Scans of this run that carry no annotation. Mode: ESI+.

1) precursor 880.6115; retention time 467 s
质荷比;相对强度
835.5765;8
836.0803;16
836.5834;12
837.8264;8
841.5848;11
841.9233;10
842.2509;7
859.8353;5
860.9304;47
861.2666;75
861.5999;44
861.9402;21
862.2656;14
876.6166;8
876.9325;12
877.2591;12
877.5980;9
880.6133;100

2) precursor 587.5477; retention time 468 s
质荷比;相对强度
104.9556;6
172.9540;2
175.0069;2
176.0390;3
184.8644;3
186.9705;2
254.9653;3
519.2558;18
520.2659;7
530.3724;2
585.4432;2
585.5287;4
587.5478;100

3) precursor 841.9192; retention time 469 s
质荷比;相对强度
117.0555;1
438.2844;2
467.3047;2
467.7987;1
583.3902;1
798.0386;1
801.5404;1
801.7936;1
823.3013;2
823.5576;1
823.8046;2
838.0695;3
838.3140;2
838.5649;3
839.0543;2
839.3032;3
839.5439;2
841.9196;100

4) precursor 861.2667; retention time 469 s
质荷比;相对强度
409.2602;1
447.2882;2
467.3042;2
554.3654;2
781.5818;2
816.5499;2
823.3135;3
823.8071;2
841.5839;21
841.9203;22
842.2526;14
842.5886;8
842.9211;3
843.2597;1
857.5709;2
858.0945;2
859.5845;3
861.2666;100

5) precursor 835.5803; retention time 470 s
质荷比;相对强度
157.0969;3
268.9825;3
438.2751;4
467.3053;6
496.3264;4
554.3651;3
583.3996;4
685.4368;27
686.4446;22
777.8818;4
790.7769;4
791.0274;4
802.3256;3
812.5513;4
816.8015;3
823.7998;3
832.0334;3
835.5793;100

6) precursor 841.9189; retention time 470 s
质荷比;相对强度
409.2571;2
438.2822;2
467.2992;2
496.3299;1
525.3457;2
554.3690;2
797.5399;1
801.7922;2
802.0401;1
823.3104;1
823.5584;2
838.0768;3
838.3159;2
838.5633;2
838.8102;2
839.3019;2
839.5499;2
841.9183;100

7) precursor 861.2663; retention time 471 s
质荷比;相对强度
409.2593;2
438.2875;2
496.3284;2
554.3643;2
583.3918;2
780.5686;3
812.5505;2
823.3127;2
823.5603;2
823.8083;2
841.5843;17
841.9194;21
842.2565;15
842.5855;6
842.9183;1
857.5785;1
859.5751;2
861.2667;100

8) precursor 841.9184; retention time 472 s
质荷比;相对强度
409.2562;2
438.2830;2
496.3225;2
554.3746;2
583.3859;2
801.2995;2
801.5392;2
802.0423;2
802.2944;2
823.5696;2
823.8107;2
838.0762;3
838.3157;3
838.5717;4
839.5518;2
839.5898;2
839.8057;2
841.9183;100

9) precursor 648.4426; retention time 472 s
质荷比;相对强度
104.9554;5
117.0562;2
156.9621;2
172.9541;2
186.9685;7
228.9620;4
266.8719;3
268.9871;3
351.2118;3
525.3547;2
585.5339;2
608.4210;34
609.4283;15
610.4299;4
645.4811;2
645.5582;5
646.5579;3
648.4409;100

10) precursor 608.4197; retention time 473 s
质荷比;相对强度
90.9384;3
104.9545;6
166.9793;2
172.9510;4
176.0395;3
184.8637;2
186.9706;8
209.9208;2
228.9632;4
254.9625;2
323.1472;2
605.4311;3
608.4212;100

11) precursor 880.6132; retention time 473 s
质荷比;相对强度
467.2987;5
836.0847;4
836.5794;4
838.0618;7
838.3107;7
838.5664;5
841.9153;6
860.2466;4
860.9304;54
861.2668;59
861.6006;50
861.9332;17
862.2695;8
862.5989;6
876.6074;11
876.9380;12
877.2661;9
880.6130;100

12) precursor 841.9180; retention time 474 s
质荷比;相对强度
438.2817;2
467.3030;2
496.3304;1
554.3681;2
670.4670;1
801.5460;2
801.7894;3
802.0406;2
802.2872;2
823.3062;2
823.5547;3
823.8143;2
838.0706;3
838.3180;2
838.5670;4
839.0644;1
839.2870;2
841.9174;100

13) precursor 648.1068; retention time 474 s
质荷比;相对强度
104.9550;5
176.0401;3
184.8656;6
186.9701;11
214.9456;3
228.9611;2
240.9458;3
254.9647;9
268.9849;6
323.1441;3
351.2141;3
447.2874;3
585.5395;3
608.4225;38
609.4210;17
621.4176;2
645.5529;4
648.1066;100

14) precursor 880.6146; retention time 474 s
质荷比;相对强度
583.3860;4
837.8196;8
838.0667;8
838.3262;4
841.5825;6
841.9208;9
860.2625;4
860.5792;8
860.9299;42
861.2666;55
861.5967;46
861.9366;24
862.2726;8
876.6049;10
876.9454;15
877.2684;9
877.6050;6
880.6139;100

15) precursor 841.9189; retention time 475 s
质荷比;相对强度
186.0984;2
438.2874;2
447.2895;2
467.3044;2
467.8015;2
496.3291;2
779.7706;1
801.5408;1
802.0480;2
823.3146;2
823.5544;2
838.3184;5
838.5651;5
838.8234;2
839.0585;2
839.2999;3
839.5585;2
841.9192;100

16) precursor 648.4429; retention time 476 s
质荷比;相对强度
104.9548;3
157.0735;2
172.9518;3
176.0380;2
184.8639;2
186.9709;8
196.9695;2
228.9641;2
233.1540;2
240.9478;3
254.9649;4
268.9815;4
608.4201;6
609.4183;2
645.3747;2
645.5590;4
646.5605;2
648.4406;100

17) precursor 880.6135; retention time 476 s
质荷比;相对强度
268.9841;5
685.4315;5
837.8235;6
838.0755;7
841.5736;6
841.9178;5
851.5941;5
860.6044;7
860.9312;54
861.2644;75
861.6010;35
861.9345;16
862.2811;7
862.6020;6
876.6078;9
876.9424;12
877.2677;5
880.6147;100

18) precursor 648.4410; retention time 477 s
质荷比;相对强度
104.9550;4
176.0385;2
184.8638;2
186.1013;2
186.9689;7
228.9637;4
254.9648;4
268.9827;3
313.1870;2
389.2473;2
447.2906;2
545.3590;2
565.0162;2
608.4160;4
609.4271;2
645.5558;5
646.5618;2
648.4407;100

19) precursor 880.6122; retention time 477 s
质荷比;相对强度
217.0496;5
685.4410;4
837.5677;4
838.3171;4
841.9244;5
860.5831;4
860.9301;63
861.2649;69
861.5995;45
861.9324;25
862.2684;20
862.6010;6
863.5869;4
876.5968;11
876.9404;15
877.2794;7
877.5969;5
880.6110;100

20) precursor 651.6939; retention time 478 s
质荷比;相对强度
172.9549;4
176.0392;4
186.9710;6
240.9468;3
254.9650;7
268.9846;5
519.2595;4
608.4269;4
648.1059;47
648.3676;6
648.4402;100
648.7756;94
649.1100;31
649.4459;20
649.7780;4
651.6913;33

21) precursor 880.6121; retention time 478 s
质荷比;相对强度
268.9808;4
554.3668;4
837.5632;4
837.8201;5
838.0724;8
838.3173;4
838.5649;4
841.5887;3
841.9200;3
860.9319;51
861.2645;64
861.5979;45
861.9318;27
862.2669;13
876.6104;9
876.9414;9
877.2675;9
880.6139;100

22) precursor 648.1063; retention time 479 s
质荷比;相对强度
104.9537;5
166.9821;2
172.9530;3
176.0396;4
186.9666;4
196.9684;4
228.9601;3
254.9618;5
268.9812;8
409.2558;3
467.2981;3
554.3725;4
583.3963;2
585.5275;2
608.4223;4
609.4185;3
645.5485;6
648.1062;100

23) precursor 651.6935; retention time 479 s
质荷比;相对强度
104.9542;5
172.9521;3
176.0389;4
184.8640;4
186.9718;10
254.9641;3
268.9800;10
554.3743;4
608.4195;4
648.1028;42
648.3696;3
648.4392;100
648.7757;71
649.1104;37
649.3693;3
649.4495;18
649.7795;8
651.6937;50

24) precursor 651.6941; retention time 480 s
质荷比;相对强度
132.9536;3
172.9529;5
176.0405;3
186.9706;9
228.9627;3
254.9635;6
268.9823;8
519.2508;4
608.4269;8
648.1026;39
648.3710;5
648.4395;100
648.6702;3
648.7733;90
649.1076;35
649.4444;17
649.7789;6
651.6910;63

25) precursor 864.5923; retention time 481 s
质荷比;相对强度
841.5822;8
841.9186;10
842.2516;8
842.5828;3
860.9306;48
861.2651;100
861.5993;72
861.9330;42
862.2686;19
862.6009;8
864.5995;11

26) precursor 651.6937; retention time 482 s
质荷比;相对强度
104.9581;9
176.0393;6
186.9707;14
228.9608;6
254.9647;8
268.9814;13
348.8817;4
519.2563;18
608.4176;10
648.1084;29
648.3700;7
648.4414;100
648.7765;78
649.1096;38
649.3640;6
649.4413;13
649.7835;4
651.6927;68

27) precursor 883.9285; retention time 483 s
质荷比;相对强度
837.5663;5
838.0700;5
838.5729;6
841.9165;6
860.5836;6
860.9310;64
861.2673;90
861.6027;62
861.9344;35
862.2628;14
862.6008;7
880.2769;61
880.6142;100
880.9470;73
881.2834;41
881.6121;20
881.9545;13
882.2753;8

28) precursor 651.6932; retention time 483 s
质荷比;相对强度
104.9554;15
175.0055;7
176.0416;8
186.9713;19
228.9614;8
254.9638;12
266.8710;7
268.9806;17
519.2598;9
585.4529;6
608.4235;8
648.1022;21
648.3670;6
648.4419;63
648.7742;53
649.1081;26
649.4413;10
651.6895;100

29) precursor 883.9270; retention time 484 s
质荷比;相对强度
838.3185;4
841.5869;4
841.9095;4
860.9270;54
861.2659;77
861.5979;47
861.9348;35
862.2690;19
862.6018;4
879.9310;4
880.2794;49
880.6114;100
880.9470;73
881.2820;42
881.6155;20
881.9463;13
882.2762;5

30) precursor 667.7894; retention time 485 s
质荷比;相对强度
172.9520;3
186.9709;5
268.9818;4
438.2826;3
519.2570;14
520.2638;5
585.4505;5
586.4526;4
648.7664;3
651.4414;8
651.6925;8
651.9429;5
652.4409;2
665.4482;3
665.7029;5
665.9524;23
666.2030;31
667.7891;100

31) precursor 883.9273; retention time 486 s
质荷比;相对强度
837.8206;5
838.0667;4
842.2551;4
860.9322;62
861.2653;69
861.6008;59
861.9327;31
862.2708;11
862.5993;5
862.9350;3
879.9521;4
880.2786;56
880.6125;100
880.9474;78
881.2828;43
881.6122;22
881.9429;13
882.2820;4

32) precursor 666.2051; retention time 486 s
质荷比;相对强度
172.9553;9
176.0368;9
186.9712;21
254.9637;10
268.9803;26
496.2687;13
519.2590;49
520.2557;14
551.3369;13
585.4488;27
651.4401;12
651.6972;10
651.9482;17
662.6963;28
662.9496;24
663.2008;26
663.4456;11
666.2014;100

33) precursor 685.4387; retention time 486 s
质荷比;相对强度
104.9558;1
186.9698;1
519.2621;2
667.4545;1
667.7870;1
682.1241;1
682.4608;1
683.4331;1
685.4385;100

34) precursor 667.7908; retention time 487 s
质荷比;相对强度
104.9544;3
157.0729;3
186.9705;4
254.9657;3
268.9828;3
331.0086;2
519.2604;12
520.2645;6
585.4503;6
651.4376;4
651.6932;7
651.9479;5
652.2004;2
665.4498;3
665.7022;4
665.9545;30
666.2039;31
667.7896;100

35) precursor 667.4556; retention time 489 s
质荷比;相对强度
104.9555;3
172.9536;3
176.0417;2
186.9710;8
196.9699;4
254.9678;5
268.9841;4
519.2580;9
520.2632;5
552.3387;2
651.4403;6
651.6933;4
651.9479;4
665.3461;2
665.4501;5
665.6985;6
665.9540;18
667.4542;100

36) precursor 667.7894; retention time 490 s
质荷比;相对强度
104.9559;5
117.0557;3
186.9693;6
254.9660;3
268.9842;4
409.2662;3
496.2637;4
519.2576;12
585.4476;3
651.4409;6
651.6976;6
651.9400;7
652.1952;4
665.4578;3
665.7046;7
665.9541;29
666.2030;33
667.7885;100

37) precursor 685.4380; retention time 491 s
质荷比;相对强度
685.4376;100

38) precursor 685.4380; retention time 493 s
质荷比;相对强度
685.4375;100

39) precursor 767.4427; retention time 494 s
质荷比;相对强度
102.0906;11
685.4381;100
686.4410;50
687.4432;13

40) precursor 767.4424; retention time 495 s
质荷比;相对强度
102.0907;8
685.4380;100
686.4410;52
687.4454;11

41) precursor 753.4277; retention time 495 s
质荷比;相对强度
88.0717;9
685.4368;100
686.4395;50
687.4456;10

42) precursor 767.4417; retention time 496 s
质荷比;相对强度
102.0903;9
685.4361;100
686.4395;50
687.4458;12

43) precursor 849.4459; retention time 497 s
质荷比;相对强度
186.9696;4
685.4363;100
686.4394;53
687.4441;11

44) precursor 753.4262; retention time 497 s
质荷比;相对强度
88.0715;3
685.4376;100
686.4400;52
687.4430;13

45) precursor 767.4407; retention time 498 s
质荷比;相对强度
102.0898;8
685.4363;100
686.4395;50
687.4436;12

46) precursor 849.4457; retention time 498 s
质荷比;相对强度
186.9706;3
685.4360;100
686.4401;53
687.4435;13

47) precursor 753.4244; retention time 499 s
质荷比;相对强度
88.0718;5
685.4353;100
686.4389;52
687.4428;11

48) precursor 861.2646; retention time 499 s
质荷比;相对强度
117.0567;1
175.1051;1
186.0966;1
409.2581;1
438.2824;2
447.2869;1
467.3017;2
467.8055;1
496.3231;1
525.3484;2
554.3651;1
583.3916;2
612.4179;1
641.9371;1
685.4389;4
686.4405;1
816.5547;1
861.2637;100

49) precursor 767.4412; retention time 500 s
质荷比;相对强度
102.0898;7
685.4362;100
686.4395;52
687.4440;12

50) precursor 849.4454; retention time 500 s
质荷比;相对强度
104.9550;4
186.9704;3
685.4357;100
686.4386;52
687.4424;10

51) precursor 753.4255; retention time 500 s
质荷比;相对强度
88.0716;4
685.4360;100
686.4385;54
687.4428;10

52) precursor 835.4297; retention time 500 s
质荷比;相对强度
685.4363;100
686.4388;53
687.4423;11

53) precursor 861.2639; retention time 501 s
质荷比;相对强度
99.0421;1
157.0752;1
380.2303;1
389.2404;1
409.2603;1
438.2814;1
467.2993;2
496.3240;2
496.8197;1
525.3449;1
525.8430;1
554.3703;2
583.3910;1
583.8864;1
685.4364;4
816.3035;1
838.0743;1
861.2642;100

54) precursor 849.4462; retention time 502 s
质荷比;相对强度
104.9556;4
186.9688;4
685.4357;100
686.4391;50
687.4416;12

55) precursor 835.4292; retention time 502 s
质荷比;相对强度
685.4355;100
686.4394;54
687.4413;12

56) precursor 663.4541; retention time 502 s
质荷比;相对强度
327.0654;4
383.1326;10
384.1351;4
439.1971;38
440.2003;11
495.2610;100
496.2624;36
497.2676;4
551.3253;46
552.3290;20
553.3309;6
607.3904;22
608.3951;11
609.4000;3
661.5334;3
663.4482;6

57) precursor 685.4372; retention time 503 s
质荷比;相对强度
685.4364;100

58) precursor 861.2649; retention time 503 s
质荷比;相对强度
409.2568;2
438.2819;2
467.3042;2
467.8026;1
496.3301;1
496.8271;1
505.3314;1
525.3453;2
554.3707;1
554.8715;1
612.4144;1
641.4373;1
641.9344;1
670.4549;1
685.4363;4
686.4398;2
853.5894;1
861.2653;100

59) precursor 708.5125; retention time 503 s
质荷比;相对强度
439.1985;19
440.2031;9
495.2602;100
496.2648;30
551.3259;87
552.3309;29
607.3895;75
608.3906;29
609.3945;11
663.4535;50
664.4591;35
665.4524;7
686.7966;8
687.1302;13
705.8077;8
706.1478;33
706.4803;31
706.8156;23

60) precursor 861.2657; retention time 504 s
质荷比;相对强度
380.2331;1
409.2621;1
438.2817;2
447.2866;1
467.3011;1
467.8068;1
496.3220;2
525.3464;1
554.3672;1
554.8690;1
583.3897;1
612.4136;1
641.4299;1
685.4378;3
686.4412;2
816.2963;1
853.5873;1
861.2651;100

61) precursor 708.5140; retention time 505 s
质荷比;相对强度
439.1996;23
495.2635;92
496.2669;30
497.2707;9
551.3269;94
552.3319;36
553.3336;8
607.3892;100
608.3929;40
663.4505;59
664.4581;26
686.8049;9
687.1290;8
687.4662;12
705.8115;12
706.1498;43
706.4826;44
706.8186;23

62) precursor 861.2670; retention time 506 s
质荷比;相对强度
117.0557;1
273.1704;1
409.2572;1
438.2815;2
447.2885;1
467.3018;3
467.8101;1
496.3250;1
505.3318;1
525.3480;2
525.8462;1
583.3915;1
612.4124;1
641.4298;1
685.4369;4
686.4421;1
816.5497;1
861.2665;100

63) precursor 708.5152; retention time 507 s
质荷比;相对强度
439.1990;29
495.2616;100
496.2702;25
551.3251;100
552.3305;41
607.3903;72
608.3932;36
663.4568;57
664.4571;29
665.4675;10
686.8038;18
687.1358;18
687.4682;6
705.4763;10
705.8093;10
706.1487;51
706.4821;51
706.8204;48

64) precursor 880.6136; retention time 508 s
质荷比;相对强度
217.0830;10
467.3044;4
525.3450;3
685.4354;7
686.4381;4
837.5727;3
837.8281;3
838.0592;5
838.3159;4
860.9321;37
861.2658;49
861.6003;32
861.9378;13
862.2681;8
863.5905;3
876.6133;5
878.3511;3
880.6122;100

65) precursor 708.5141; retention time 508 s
质荷比;相对强度
104.9537;9
439.1963;21
495.2630;89
496.2660;34
551.3281;100
552.3326;35
607.3913;65
608.3960;35
663.4583;56
664.4598;30
686.8073;11
687.1328;20
687.4706;11
705.4681;19
705.8151;16
706.1497;82
706.4843;85
706.8217;55

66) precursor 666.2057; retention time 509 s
质荷比;相对强度
104.9550;10
186.9703;14
254.9604;14
439.1977;23
495.2618;100
496.2663;23
519.2599;24
551.3282;72
552.3287;33
607.3946;35
608.3951;17
651.7033;9
651.9352;9
662.6995;20
662.9532;22
663.4537;31
664.4558;10
666.2051;95

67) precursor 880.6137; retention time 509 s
质荷比;相对强度
117.0559;2
217.0486;3
217.0813;6
438.2794;2
467.3004;2
554.3680;4
685.4307;6
837.8151;3
838.0759;3
838.5635;6
860.9318;30
861.2669;37
861.5979;30
861.9351;10
862.2714;6
862.5915;3
876.6123;2
880.6131;100

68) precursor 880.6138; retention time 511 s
质荷比;相对强度
186.0976;2
217.0506;3
467.3001;3
496.3204;3
670.9537;2
685.4352;4
837.8185;2
838.0709;3
838.5734;2
838.8229;2
860.9301;32
861.2697;32
861.6013;28
861.9346;12
862.2628;5
862.6025;4
863.8452;2
880.6125;100

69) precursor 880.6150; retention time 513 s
质荷比;相对强度
409.2592;4
467.3028;3
496.3261;4
525.3464;4
554.3767;2
583.3868;2
641.4387;2
685.4374;3
686.4354;3
837.8275;3
838.3195;3
860.9307;30
861.2664;37
861.6008;21
861.9332;10
862.2690;6
862.5989;3
880.6149;100

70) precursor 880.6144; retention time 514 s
质荷比;相对强度
217.0481;3
217.0824;2
438.2823;3
467.3052;3
554.3681;3
641.4388;2
685.4378;3
837.8215;3
838.3190;4
860.9326;21
861.2653;31
861.5991;22
861.9348;10
862.2696;5
863.3352;2
863.5902;2
876.9560;2
880.6143;100

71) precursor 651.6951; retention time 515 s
质荷比;相对强度
172.9520;7
186.9693;8
215.1232;4
254.9604;5
343.2130;5
409.2601;8
496.8246;4
505.3312;4
525.3463;7
554.3725;4
608.4146;4
612.9172;4
651.6915;100

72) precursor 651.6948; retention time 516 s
质荷比;相对强度
172.9545;5
176.0373;6
186.9734;5
268.9831;4
438.2763;5
496.8239;6
519.2642;5
649.4055;5
651.6928;100

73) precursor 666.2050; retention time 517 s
质荷比;相对强度
104.9563;11
172.9522;9
176.0399;7
176.9851;8
186.9701;10
268.9815;9
383.1299;7
409.2615;8
447.2782;8
495.2656;14
496.2709;11
519.2597;27
551.3240;23
552.3279;13
607.3879;16
608.3950;11
663.4557;12
666.2030;100

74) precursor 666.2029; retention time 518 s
质荷比;相对强度
186.9700;11
196.9679;7
409.2620;6
439.1922;12
467.3076;7
495.2616;31
496.2636;14
496.3200;9
519.2559;16
520.2630;7
525.8452;6
551.3240;26
552.3318;12
554.3698;7
607.3929;13
651.9448;6
664.4436;7
666.2045;100

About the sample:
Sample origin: Paenibacillus
MS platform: impact HD
Preparation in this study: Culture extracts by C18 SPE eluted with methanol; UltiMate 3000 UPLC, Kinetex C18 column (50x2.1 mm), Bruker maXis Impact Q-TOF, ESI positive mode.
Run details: time: 96 h; treatment: no additive; material: bacterial culture extract; medium: BHI
Study: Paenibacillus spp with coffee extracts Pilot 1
